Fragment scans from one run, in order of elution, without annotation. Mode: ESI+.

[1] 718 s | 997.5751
- STRONG, over 50%: 509.262 / 510.295 / 511.291
- WEAK, up to 10%: 531.263 / 879.435 / 940.255 / 941.467 / 961.422 / 979.349 / 980.334

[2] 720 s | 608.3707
- STRONG, over 50%: 548.324 / 553.260 / 591.300
- MEDIUM, 10 to 50%: 549.247 / 550.321 / 551.356 / 552.225 / 572.150 / 590.400 / 592.384

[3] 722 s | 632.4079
- STRONG, over 50%: 128.107 / 146.118 / 146.912 / 508.264 / 572.191 / 614.179
- MEDIUM, 10 to 50%: 147.912 / 164.923 / 507.264 / 561.224

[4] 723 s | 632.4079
- STRONG, over 50%: 614.219
- MEDIUM, 10 to 50%: 426.467 / 572.203 / 586.266
- WEAK, up to 10%: 530.264 / 560.265 / 568.561 / 570.066 / 604.615 / 615.197

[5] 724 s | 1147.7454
- STRONG, over 50%: 1109.646 / 1111.171 / 1112.266 / 1129.877 / 1130.671 / 1142.982 / 1143.657
- MEDIUM, 10 to 50%: 769.667 / 995.644 / 1102.802

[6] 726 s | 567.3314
- STRONG, over 50%: 509.261
- MEDIUM, 10 to 50%: 550.202
- WEAK, up to 10%: 421.279 / 475.255 / 493.289 / 511.220 / 512.380 / 526.221 / 544.456 / 549.319

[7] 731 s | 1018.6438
- STRONG, over 50%: 531.260 / 532.263
- WEAK, up to 10%: 326.929 / 335.057 / 375.157 / 505.324 / 514.776 / 575.159 / 699.628 / 867.069

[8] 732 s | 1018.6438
- STRONG, over 50%: 531.256 / 532.231
- MEDIUM, 10 to 50%: 933.470 / 991.826
- WEAK, up to 10%: 509.519 / 921.025 / 957.676 / 1000.495 / 1001.202 / 1001.907

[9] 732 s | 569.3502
- STRONG, over 50%: 511.285
- MEDIUM, 10 to 50%: 405.313 / 510.281 / 513.226 / 531.233
- WEAK, up to 10%: 375.156 / 457.164 / 475.173 / 551.199 / 554.191

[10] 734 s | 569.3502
- STRONG, over 50%: 513.226
- MEDIUM, 10 to 50%: 511.380 / 514.239 / 551.195 / 560.403
- WEAK, up to 10%: 495.147 / 509.210 / 527.538 / 533.433 / 552.218

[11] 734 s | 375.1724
- STRONG, over 50%: 319.109 / 375.172
- MEDIUM, 10 to 50%: 263.047

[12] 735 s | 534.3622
- STRONG, over 50%: 376.175 / 377.177 / 433.240
- MEDIUM, 10 to 50%: 375.170 / 432.237 / 474.870 / 489.303
- WEAK, up to 10%: 488.301 / 492.882 / 534.361

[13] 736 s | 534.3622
- STRONG, over 50%: 489.311
- MEDIUM, 10 to 50%: 432.226 / 433.282 / 488.341
- WEAK, up to 10%: 377.245 / 473.925 / 516.258

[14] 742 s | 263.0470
- STRONG, over 50%: 245.227
- MEDIUM, 10 to 50%: 189.154 / 207.154 / 217.089
- WEAK, up to 10%: 123.071 / 151.145 / 202.962 / 219.186 / 219.933 / 227.162

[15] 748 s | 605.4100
- STRONG, over 50%: 265.218 / 547.363 / 587.172
- MEDIUM, 10 to 50%: 267.253 / 520.037 / 531.620 / 545.503 / 546.347 / 561.258 / 588.330

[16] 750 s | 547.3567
- STRONG, over 50%: 530.390
- MEDIUM, 10 to 50%: 487.317 / 515.347 / 529.332 / 538.358 / 538.975
- WEAK, up to 10%: 488.572 / 489.260 / 503.323 / 511.440

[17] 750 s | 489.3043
- STRONG, over 50%: 376.175 / 377.178
- MEDIUM, 10 to 50%: 320.112 / 321.115 / 375.171 / 433.241
- WEAK, up to 10%: 103.027 / 133.086 / 319.109 / 432.235

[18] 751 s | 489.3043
- STRONG, over 50%: 433.238
- MEDIUM, 10 to 50%: 432.245 / 471.102 / 472.302
- WEAK, up to 10%: 376.273 / 377.251 / 429.130 / 431.199 / 448.108 / 480.915

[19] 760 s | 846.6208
- STRONG, over 50%: 661.671
- MEDIUM, 10 to 50%: 562.270 / 564.302 / 605.659 / 759.676 / 786.959 / 811.638 / 828.338
- WEAK, up to 10%: 754.292 / 829.094

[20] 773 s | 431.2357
- STRONG, over 50%: 98.984
- MEDIUM, 10 to 50%: 208.953 / 210.950
- WEAK, up to 10%: 172.977 / 318.922 / 319.109 / 320.919 / 375.172 / 413.077

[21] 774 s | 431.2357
- STRONG, over 50%: 320.887 / 375.134
- MEDIUM, 10 to 50%: 208.886 / 318.900
- WEAK, up to 10%: 210.863 / 319.924 / 321.775 / 343.056 / 376.141 / 413.177

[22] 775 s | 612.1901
- STRONG, over 50%: 595.216
- MEDIUM, 10 to 50%: 355.092 / 356.133 / 357.136 / 556.141 / 594.190
- WEAK, up to 10%: 553.164 / 575.890 / 602.964 / 606.176

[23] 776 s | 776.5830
- STRONG, over 50%: 591.555
- MEDIUM, 10 to 50%: 512.551 / 532.292 / 614.277 / 671.010 / 740.944 / 745.194 / 758.568 / 759.385
- WEAK, up to 10%: 388.119

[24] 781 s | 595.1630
- STRONG, over 50%: 539.116
- MEDIUM, 10 to 50%: 271.147 / 279.114 / 335.151 / 389.085 / 415.301 / 483.128 / 565.177 / 566.255 / 577.194

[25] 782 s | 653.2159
- STRONG, over 50%: 597.311 / 634.794
- MEDIUM, 10 to 50%: 536.023 / 541.305 / 592.723 / 598.986 / 617.257 / 635.516 / 636.230 / 644.597

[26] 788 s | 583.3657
- STRONG, over 50%: 525.254 / 565.219
- MEDIUM, 10 to 50%: 449.223 / 473.215 / 523.011 / 523.942 / 537.597 / 546.799 / 548.436 / 566.211

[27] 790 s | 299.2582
- STRONG, over 50%: 199.016
- MEDIUM, 10 to 50%: 182.130 / 220.093 / 221.173 / 225.175 / 243.220 / 253.120 / 281.071 / 282.160
- WEAK, up to 10%: 239.222

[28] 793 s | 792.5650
- STRONG, over 50%: 607.606 / 694.544 / 774.426
- MEDIUM, 10 to 50%: 531.403 / 605.638 / 671.561 / 705.221 / 732.002 / 775.413 / 789.560

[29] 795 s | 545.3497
- STRONG, over 50%: 527.494
- MEDIUM, 10 to 50%: 184.021 / 221.161 / 255.129 / 440.417 / 443.207 / 472.998 / 487.344 / 516.127 / 528.625

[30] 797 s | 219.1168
- STRONG, over 50%: 91.083 / 141.009
- MEDIUM, 10 to 50%: 178.038
- WEAK, up to 10%: 123.152 / 145.111 / 163.192 / 173.153 / 175.209 / 190.973 / 201.131

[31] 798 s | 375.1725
- STRONG, over 50%: 319.109 / 375.172
- MEDIUM, 10 to 50%: 263.046

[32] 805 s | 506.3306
- STRONG, over 50%: 377.177 / 433.241 / 489.302
- MEDIUM, 10 to 50%: 376.176 / 432.236
- WEAK, up to 10%: 140.003 / 221.906 / 263.039 / 380.363 / 385.822

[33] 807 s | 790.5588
- STRONG, over 50%: 303.086 / 508.304 / 551.322 / 676.613 / 694.146 / 734.984 / 764.274 / 768.384 / 773.523 / 785.024

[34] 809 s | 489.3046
- STRONG, over 50%: 376.174 / 377.178
- MEDIUM, 10 to 50%: 320.111 / 321.115 / 375.169 / 433.240
- WEAK, up to 10%: 106.879 / 226.801 / 263.041 / 431.226

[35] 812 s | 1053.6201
- STRONG, over 50%: 549.977 / 583.377 / 997.512 / 1018.472
- MEDIUM, 10 to 50%: 584.267 / 586.341 / 1000.016 / 1006.918 / 1029.233 / 1051.459

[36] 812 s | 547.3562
- STRONG, over 50%: 375.172
- MEDIUM, 10 to 50%: 111.842 / 147.850 / 432.228 / 445.293 / 487.282

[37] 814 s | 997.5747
- STRONG, over 50%: 509.278 / 510.282 / 511.285
- WEAK, up to 10%: 277.307 / 286.116 / 332.175 / 492.708 / 520.093 / 761.125 / 941.498

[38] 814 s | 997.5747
- STRONG, over 50%: 510.310
- MEDIUM, 10 to 50%: 509.373 / 511.308 / 940.461 / 941.620 / 979.501
- WEAK, up to 10%: 454.225 / 884.618 / 942.459 / 959.803

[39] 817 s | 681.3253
- STRONG, over 50%: 195.135 / 467.268 / 624.434 / 654.220 / 663.514
- MEDIUM, 10 to 50%: 272.020 / 509.470 / 571.360 / 585.207 / 664.179

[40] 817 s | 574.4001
- STRONG, over 50%: 487.285
- MEDIUM, 10 to 50%: 556.307 / 557.303
- WEAK, up to 10%: 389.218 / 431.234 / 449.324 / 488.339 / 518.379 / 530.356 / 565.806

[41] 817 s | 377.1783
- STRONG, over 50%: 321.115 / 377.178
- MEDIUM, 10 to 50%: 264.050 / 265.052 / 320.113
- WEAK, up to 10%: 263.046 / 319.111 / 375.156

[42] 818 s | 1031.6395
- STRONG, over 50%: 975.440
- MEDIUM, 10 to 50%: 375.155 / 919.376 / 920.381 / 976.441
- WEAK, up to 10%: 106.879 / 263.036 / 431.221 / 529.180 / 863.302

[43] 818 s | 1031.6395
- STRONG, over 50%: 975.510
- MEDIUM, 10 to 50%: 919.430 / 974.511 / 976.467
- WEAK, up to 10%: 527.229 / 529.342 / 977.425 / 1013.515 / 1014.676 / 1016.469

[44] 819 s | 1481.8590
- STRONG, over 50%: 995.622 / 996.631 / 1426.862
- MEDIUM, 10 to 50%: 997.761 / 1034.675 / 1250.440 / 1302.703 / 1425.887 / 1427.859
- WEAK, up to 10%: 1422.846

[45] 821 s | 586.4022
- STRONG, over 50%: 526.283 / 545.097
- MEDIUM, 10 to 50%: 487.272 / 525.268 / 527.220 / 568.445 / 569.435
- WEAK, up to 10%: 530.146 / 531.234 / 563.273

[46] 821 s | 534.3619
- STRONG, over 50%: 376.175 / 377.178 / 433.241
- MEDIUM, 10 to 50%: 375.171 / 432.237 / 474.870 / 489.303 / 534.362
- WEAK, up to 10%: 431.231 / 488.298

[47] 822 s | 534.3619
- STRONG, over 50%: 489.346
- MEDIUM, 10 to 50%: 433.302 / 488.344
- WEAK, up to 10%: 376.334 / 431.219 / 432.291 / 474.970 / 490.296 / 516.463 / 517.456

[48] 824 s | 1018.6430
- STRONG, over 50%: 531.260 / 532.263
- MEDIUM, 10 to 50%: 375.154 / 571.197 / 589.209
- WEAK, up to 10%: 248.073 / 511.092 / 576.316 / 765.668 / 776.912

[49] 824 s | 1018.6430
- STRONG, over 50%: 531.353 / 532.357
- MEDIUM, 10 to 50%: 571.204 / 958.346 / 959.755 / 974.765 / 989.114 / 996.792 / 1000.274 / 1013.095

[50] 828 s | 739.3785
- STRONG, over 50%: 681.074 / 720.549 / 721.387
- MEDIUM, 10 to 50%: 641.363 / 659.922 / 663.596 / 679.168 / 693.082 / 713.199 / 724.285

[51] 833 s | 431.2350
- STRONG, over 50%: 98.984 / 375.172
- MEDIUM, 10 to 50%: 208.953 / 210.950 / 319.109
- WEAK, up to 10%: 263.045 / 318.923 / 320.918 / 413.076 / 431.231

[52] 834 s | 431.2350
- STRONG, over 50%: 320.900 / 375.135
- MEDIUM, 10 to 50%: 318.878
- WEAK, up to 10%: 208.954 / 210.966 / 311.269 / 319.979 / 321.866 / 343.146 / 413.192

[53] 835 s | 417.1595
- STRONG, over 50%: 361.060 / 417.155
- MEDIUM, 10 to 50%: 215.102 / 223.024 / 228.939 / 279.054 / 304.976 / 399.325
- WEAK, up to 10%: 297.134 / 387.134

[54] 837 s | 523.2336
- STRONG, over 50%: 183.983 / 505.038
- MEDIUM, 10 to 50%: 184.979 / 465.106
- WEAK, up to 10%: 329.332 / 463.225 / 467.303 / 477.443 / 481.249 / 506.020

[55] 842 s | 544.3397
- STRONG, over 50%: 183.999 / 526.334
- MEDIUM, 10 to 50%: 485.352
- WEAK, up to 10%: 124.945 / 459.153 / 484.229 / 498.356 / 527.179

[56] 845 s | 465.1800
- STRONG, over 50%: 387.183 / 433.114
- MEDIUM, 10 to 50%: 409.076
- WEAK, up to 10%: 331.108 / 369.083 / 377.087 / 388.167 / 433.809 / 446.474 / 447.331

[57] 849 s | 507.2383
- STRONG, over 50%: 449.965 / 490.261 / 491.262 / 499.545
- MEDIUM, 10 to 50%: 447.009 / 448.102 / 452.333 / 462.074 / 464.075 / 465.266

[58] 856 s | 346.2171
- STRONG, over 50%: 207.109 / 311.189
- MEDIUM, 10 to 50%: 328.214
- WEAK, up to 10%: 108.146 / 230.199 / 233.239 / 271.030 / 287.842 / 290.074 / 302.157

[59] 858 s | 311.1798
- STRONG, over 50%: 207.086
- MEDIUM, 10 to 50%: 181.180 / 219.062 / 233.117 / 293.230
- WEAK, up to 10%: 105.141 / 117.141 / 129.082 / 167.098 / 205.136

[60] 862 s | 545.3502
- STRONG, over 50%: 133.086 / 291.231
- MEDIUM, 10 to 50%: 121.065 / 165.091 / 167.980 / 177.112 / 184.073 / 207.997 / 247.205 / 485.203

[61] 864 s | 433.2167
- STRONG, over 50%: 320.899 / 322.890 / 415.176 / 433.213
- MEDIUM, 10 to 50%: 105.009 / 309.145 / 318.880 / 377.092
- WEAK, up to 10%: 210.904 / 313.118

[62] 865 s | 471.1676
- STRONG, over 50%: 411.030 / 453.160
- MEDIUM, 10 to 50%: 335.052 / 353.287 / 386.143 / 415.089 / 439.295 / 452.478 / 454.171 / 462.329

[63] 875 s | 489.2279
- STRONG, over 50%: 433.178
- MEDIUM, 10 to 50%: 432.251 / 471.373
- WEAK, up to 10%: 299.160 / 376.307 / 377.214 / 401.158 / 431.395 / 472.286 / 480.828

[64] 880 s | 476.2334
- STRONG, over 50%: 431.160
- MEDIUM, 10 to 50%: 415.840 / 419.680 / 420.332 / 458.478 / 459.333
- WEAK, up to 10%: 417.310 / 430.341 / 434.956 / 440.262

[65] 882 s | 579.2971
- STRONG, over 50%: 387.193 / 433.154 / 465.180
- MEDIUM, 10 to 50%: 117.010 / 122.071 / 331.130 / 377.090 / 409.117
- WEAK, up to 10%: 515.341 / 523.160

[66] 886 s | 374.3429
- STRONG, over 50%: 374.342
- MEDIUM, 10 to 50%: 240.268 / 255.232
- WEAK, up to 10%: 105.070 / 119.085 / 133.065 / 211.205 / 239.236 / 243.018

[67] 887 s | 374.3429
- STRONG, over 50%: 255.260 / 319.056
- MEDIUM, 10 to 50%: 240.246
- WEAK, up to 10%: 211.230 / 239.286 / 282.277 / 292.227 / 331.096 / 346.322 / 356.163

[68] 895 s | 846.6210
- STRONG, over 50%: 661.650 / 828.344
- MEDIUM, 10 to 50%: 562.307 / 605.683 / 639.637 / 803.444 / 811.636 / 816.144 / 829.203 / 839.461

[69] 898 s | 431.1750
- STRONG, over 50%: 335.102 / 375.169
- MEDIUM, 10 to 50%: 215.060 / 241.101 / 271.218 / 279.024 / 318.950 / 320.884
- WEAK, up to 10%: 243.114 / 353.122

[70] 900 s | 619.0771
- STRONG, over 50%: 600.912
- MEDIUM, 10 to 50%: 573.365 / 601.682
- WEAK, up to 10%: 279.310 / 321.205 / 447.227 / 515.391 / 559.533 / 576.085 / 591.339

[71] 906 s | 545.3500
- STRONG, over 50%: 184.073
- MEDIUM, 10 to 50%: 104.107 / 185.077
- WEAK, up to 10%: 105.110 / 108.038 / 298.990 / 411.180 / 457.146 / 486.259 / 489.164

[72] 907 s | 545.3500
- STRONG, over 50%: 527.425
- MEDIUM, 10 to 50%: 184.016 / 407.411 / 485.203 / 487.284 / 489.258 / 500.203 / 509.099 / 526.671 / 528.507

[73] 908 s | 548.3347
- STRONG, over 50%: 183.998
- MEDIUM, 10 to 50%: 530.353 / 531.375
- WEAK, up to 10%: 124.973 / 505.300 / 539.732

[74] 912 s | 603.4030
- STRONG, over 50%: 545.362
- MEDIUM, 10 to 50%: 265.291 / 529.623 / 558.949 / 585.094 / 586.244
- WEAK, up to 10%: 503.413 / 518.243 / 542.891 / 557.414

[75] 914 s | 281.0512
- STRONG, over 50%: 263.159
- MEDIUM, 10 to 50%: 235.233 / 245.203 / 250.135
- WEAK, up to 10%: 121.116 / 135.084 / 188.995 / 223.058 / 225.127 / 263.833

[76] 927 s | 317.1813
- STRONG, over 50%: 116.996 / 118.001
- MEDIUM, 10 to 50%: 118.978 / 194.079 / 195.036 / 299.124
- WEAK, up to 10%: 106.073 / 193.018 / 196.041 / 197.075

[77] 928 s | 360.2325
- STRONG, over 50%: 342.153 / 360.237
- MEDIUM, 10 to 50%: 315.166 / 318.307 / 343.145
- WEAK, up to 10%: 133.045 / 253.317 / 297.088 / 301.043 / 314.226

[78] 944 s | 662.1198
- STRONG, over 50%: 170.117 / 198.112
- MEDIUM, 10 to 50%: 547.055
- WEAK, up to 10%: 95.086 / 109.101 / 114.055 / 483.190 / 505.042

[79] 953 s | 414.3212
- STRONG, over 50%: 397.257
- MEDIUM, 10 to 50%: 396.170
- WEAK, up to 10%: 309.278 / 314.325 / 325.298 / 327.011 / 354.112 / 370.036 / 370.953 / 379.282

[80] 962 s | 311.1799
- STRONG, over 50%: 233.077
- MEDIUM, 10 to 50%: 105.061 / 167.046 / 181.037 / 205.113 / 207.018
- WEAK, up to 10%: 193.067 / 195.119 / 219.084 / 293.156

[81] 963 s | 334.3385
- STRONG, over 50%: 334.338
- MEDIUM, 10 to 50%: 119.086 / 120.089
- WEAK, up to 10%: 121.092 / 212.237 / 213.240 / 214.244 / 215.256 / 216.258

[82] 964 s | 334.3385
- STRONG, over 50%: 120.020 / 213.199 / 214.203 / 316.269
- MEDIUM, 10 to 50%: 119.043 / 121.120 / 212.192 / 215.176 / 216.261 / 317.169

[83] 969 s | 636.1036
- STRONG, over 50%: 618.543
- MEDIUM, 10 to 50%: 492.321 / 579.245 / 580.431 / 592.500 / 601.124 / 617.751 / 619.294
- WEAK, up to 10%: 564.591 / 616.675

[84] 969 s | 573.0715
- STRONG, over 50%: 109.065 / 184.073
- MEDIUM, 10 to 50%: 127.075 / 573.072
- WEAK, up to 10%: 133.086 / 185.076 / 193.766 / 385.125 / 461.734 / 517.044

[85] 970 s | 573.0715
- STRONG, over 50%: 183.967 / 555.432
- MEDIUM, 10 to 50%: 383.209 / 511.201 / 513.111 / 517.225 / 537.105 / 545.014 / 554.493 / 556.423

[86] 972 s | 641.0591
- STRONG, over 50%: 641.057
- MEDIUM, 10 to 50%: 528.200 / 529.203 / 584.259 / 585.261
- WEAK, up to 10%: 283.264 / 354.191 / 465.333 / 527.187 / 594.377

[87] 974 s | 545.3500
- STRONG, over 50%: 527.294 / 528.324 / 545.358
- MEDIUM, 10 to 50%: 485.121 / 487.105 / 499.389 / 501.104 / 502.074 / 509.389 / 513.460

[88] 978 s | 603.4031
- STRONG, over 50%: 518.300 / 545.396 / 585.262
- MEDIUM, 10 to 50%: 319.228 / 493.272 / 542.401 / 543.182 / 567.179 / 575.586 / 586.504

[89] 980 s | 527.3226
- STRONG, over 50%: 510.208
- MEDIUM, 10 to 50%: 191.075 / 398.161 / 454.132
- WEAK, up to 10%: 467.139 / 469.491 / 471.216 / 484.277 / 508.776 / 511.000

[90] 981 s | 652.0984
- STRONG, over 50%: 634.876
- MEDIUM, 10 to 50%: 633.628
- WEAK, up to 10%: 171.036 / 183.898 / 567.113 / 591.254 / 591.944 / 593.441 / 608.200 / 635.544

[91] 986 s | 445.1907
- STRONG, over 50%: 335.134 / 389.133
- MEDIUM, 10 to 50%: 215.136 / 241.160 / 271.195 / 279.092 / 333.030
- WEAK, up to 10%: 243.096 / 353.153 / 427.083

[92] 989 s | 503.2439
- STRONG, over 50%: 485.307 / 486.413
- MEDIUM, 10 to 50%: 297.002 / 362.260 / 367.291 / 444.099 / 445.151 / 459.369 / 471.262
- WEAK, up to 10%: 494.875

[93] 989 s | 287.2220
- STRONG, over 50%: 177.068
- WEAK, up to 10%: 97.005 / 98.984 / 111.021 / 125.000 / 160.976 / 224.965

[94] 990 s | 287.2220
- STRONG, over 50%: 177.038
- MEDIUM, 10 to 50%: 259.253 / 269.251
- WEAK, up to 10%: 205.112 / 213.136 / 227.234 / 231.165 / 241.031 / 255.295 / 270.203

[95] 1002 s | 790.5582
- STRONG, over 50%: 605.593 / 773.667
- MEDIUM, 10 to 50%: 591.464 / 772.697
- WEAK, up to 10%: 177.027 / 309.195 / 692.618 / 703.557 / 731.644 / 748.307

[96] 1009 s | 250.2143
- STRONG, over 50%: 232.160
- MEDIUM, 10 to 50%: 111.088 / 162.115 / 180.190 / 187.110 / 192.178 / 204.093 / 207.069 / 214.856 / 233.069

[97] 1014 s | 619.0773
- STRONG, over 50%: 601.027
- MEDIUM, 10 to 50%: 573.056
- WEAK, up to 10%: 155.025 / 601.807

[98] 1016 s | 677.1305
- STRONG, over 50%: 184.073 / 515.318
- WEAK, up to 10%: 263.712 / 387.778 / 398.358 / 416.320 / 478.777 / 497.930 / 520.387 / 639.859

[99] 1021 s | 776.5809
- STRONG, over 50%: 591.597
- MEDIUM, 10 to 50%: 729.353 / 758.225 / 759.222
- WEAK, up to 10%: 184.087 / 436.310 / 657.553 / 713.318 / 719.794 / 759.915

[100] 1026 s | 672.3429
- STRONG, over 50%: 612.979 / 654.019 / 655.403
- MEDIUM, 10 to 50%: 467.719 / 526.749 / 553.930 / 612.358 / 614.456 / 617.086 / 654.747

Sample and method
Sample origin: Homo sapiens
MS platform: LTQ Orbitrap Velos
Preparation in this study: MPLEx chloroform/methanol extraction of cell monolayers; lipid (organic) phase analysed by LC-MS/MS on an LTQ Orbitrap Velos, positive mode, C18 (HSST3) column.
Study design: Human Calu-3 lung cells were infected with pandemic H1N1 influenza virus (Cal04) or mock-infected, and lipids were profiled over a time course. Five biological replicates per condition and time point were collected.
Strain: Calu-3
Time: 12 h
Extract: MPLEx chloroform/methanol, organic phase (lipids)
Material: cultured lung cells, lipid extract
Method: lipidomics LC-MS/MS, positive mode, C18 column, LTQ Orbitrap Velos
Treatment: pandemic H1N1 influenza virus (Cal04)
Study: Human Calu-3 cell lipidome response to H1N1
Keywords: omics, lipidomics, H7N9
Accession: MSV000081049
